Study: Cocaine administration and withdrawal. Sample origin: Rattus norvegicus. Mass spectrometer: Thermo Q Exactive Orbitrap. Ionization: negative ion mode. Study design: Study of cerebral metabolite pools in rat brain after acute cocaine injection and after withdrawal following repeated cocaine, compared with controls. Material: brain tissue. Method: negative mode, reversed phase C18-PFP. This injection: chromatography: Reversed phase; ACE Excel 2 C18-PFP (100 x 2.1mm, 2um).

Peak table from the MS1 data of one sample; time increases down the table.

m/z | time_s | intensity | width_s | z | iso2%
652.9 | 126 | 3.0e4 | 2 | 1 | -
260.1 | 126 | 2.3e4 | 2 | - | -
539.1 | 126 | 1.9e4 | 2 | - | -
689.9 | 126 | 1.6e4 | 3 | - | -
279.3 | 126 | 1.4e4 | 3 | - | -
675.3 | 126 | 9.6e3 | 3 | 1 | -
576.2 | 127 | 1.9e4 | 2 | 1 | -
551.3 | 127 | 1.8e4 | 2 | - | -
845.1 | 127 | 1.3e4 | 1 | 1 | -
682.3 | 127 | 1.6e4 | 3 | - | -
735.2 | 127 | 1.2e4 | 2 | 1 | -
201.1 | 127 | 6.4e3 | 3 | - | -
546.0 | 127 | 5.9e3 | 2 | - | -
617.2 | 127 | 5.5e3 | 3 | - | -
598.1 | 128 | 3.0e4 | 2 | 1 | -
744.0 | 128 | 2.1e4 | 2 | 1 | -
387.1 | 128 | 1.7e4 | 2 | 1 | -
810.7 | 128 | 1.4e4 | 3 | - | -
378.1 | 128 | 8.6e3 | 4 | - | -
558.0 | 128 | 8.0e3 | 3 | - | -
837.2 | 128 | 7.5e3 | 4 | 1 | -
630.2 | 128 | 7.4e3 | 5 | - | -
734.6 | 128 | 7.0e3 | 4 | - | -
833.1 | 128 | 6.3e3 | 3 | - | -
835.3 | 128 | 6.1e3 | 3 | - | -
960.0 | 128 | 5.8e3 | 1 | - | -
194.1 | 128 | 3.6e4 | 2 | 1 | -
392.1 | 128 | 2.9e4 | 2 | 1 | -
751.8 | 128 | 2.8e4 | 2 | - | -
795.3 | 128 | 2.2e4 | 1 | - | -
773.0 | 128 | 2.0e4 | 2 | 1 | -
454.0 | 128 | 1.8e4 | 3 | 1 | 25
798.1 | 128 | 1.7e4 | 2 | 1 | -
342.2 | 128 | 1.7e4 | 2 | - | -
737.2 | 128 | 1.7e4 | 3 | 1 | -
797.2 | 128 | 1.6e4 | 2 | - | -
587.1 | 128 | 1.4e4 | 3 | - | -
921.4 | 128 | 1.2e4 | 2 | - | -
603.2 | 128 | 1.1e4 | 3 | - | -
618.2 | 128 | 1.0e4 | 1 | - | -
402.2 | 128 | 9.4e3 | 2 | - | -
772.2 | 128 | 9.1e3 | 2 | - | -
944.9 | 128 | 8.8e3 | 2 | - | -
625.3 | 128 | 8.2e3 | 5 | - | -
671.9 | 128 | 8.1e3 | 4 | - | -
372.2 | 128 | 8.0e3 | 5 | - | -
315.5 | 128 | 7.4e3 | 3 | - | -
710.1 | 128 | 5.6e3 | 3 | - | -
557.2 | 128 | 5.4e3 | 6 | - | -
727.1 | 129 | 3.8e4 | 2 | 1 | -
254.0 | 129 | 2.9e4 | 2 | - | -
524.2 | 129 | 1.5e4 | 2 | - | -
753.2 | 129 | 1.2e4 | 2 | - | -
692.3 | 129 | 1.1e4 | 3 | 1 | -
657.5 | 129 | 1.0e4 | 3 | - | -
394.2 | 129 | 9.6e3 | 3 | - | -
315.1 | 129 | 8.8e3 | 3 | - | -
626.1 | 129 | 8.5e3 | 2 | 1 | -
686.5 | 129 | 7.8e3 | 4 | - | -
475.2 | 129 | 7.6e3 | 3 | - | -
530.2 | 129 | 6.6e3 | 4 | - | -
801.2 | 129 | 6.0e3 | 4 | - | -
688.4 | 129 | 5.8e3 | 5 | - | -
649.4 | 129 | 3.6e4 | 2 | 1 | -
859.4 | 129 | 2.9e4 | 2 | - | -
335.1 | 129 | 2.7e4 | 2 | 1 | -
588.2 | 129 | 2.3e4 | 2 | - | -
603.9 | 129 | 2.2e4 | 1 | - | -
438.3 | 129 | 2.2e4 | 2 | - | -
854.2 | 129 | 1.9e4 | 3 | 1 | -
720.3 | 129 | 1.9e4 | 4 | - | -
303.8 | 129 | 1.5e4 | 2 | - | -
647.4 | 129 | 1.3e4 | 2 | - | -
658.2 | 129 | 1.3e4 | 2 | - | -
761.2 | 129 | 1.1e4 | 2 | - | -
330.1 | 129 | 1.1e4 | 2 | - | -
231.2 | 129 | 1.1e4 | 2 | - | -
793.0 | 129 | 7.9e3 | 3 | - | -
328.2 | 129 | 7.9e3 | 2 | - | -
398.2 | 129 | 7.8e3 | 3 | - | -
153.0 | 129 | 7.6e3 | 3 | - | -
474.2 | 129 | 7.2e3 | 2 | - | -
276.1 | 129 | 6.4e3 | 2 | - | -
467.2 | 129 | 6.4e3 | 4 | - | -
880.2 | 129 | 6.4e3 | 2 | - | -
663.5 | 129 | 6.4e3 | 2 | - | -
470.3 | 129 | 6.3e3 | 5 | - | -
760.3 | 129 | 6.3e3 | 7 | - | -
750.1 | 129 | 6.1e3 | 4 | - | -
657.1 | 129 | 6.0e3 | 5 | - | -
894.1 | 129 | 6.0e3 | 8 | - | -
321.2 | 129 | 5.5e3 | 4 | - | -
731.2 | 129 | 3.5e4 | 2 | 1 | -
643.3 | 129 | 2.6e4 | 1 | - | -
253.1 | 129 | 2.5e4 | 2 | - | -
415.5 | 129 | 2.2e4 | 2 | - | -
560.9 | 129 | 1.4e4 | 2 | - | -
596.3 | 129 | 1.2e4 | 2 | - | -
433.5 | 129 | 1.1e4 | 3 | - | -
274.2 | 129 | 1.0e4 | 3 | - | -
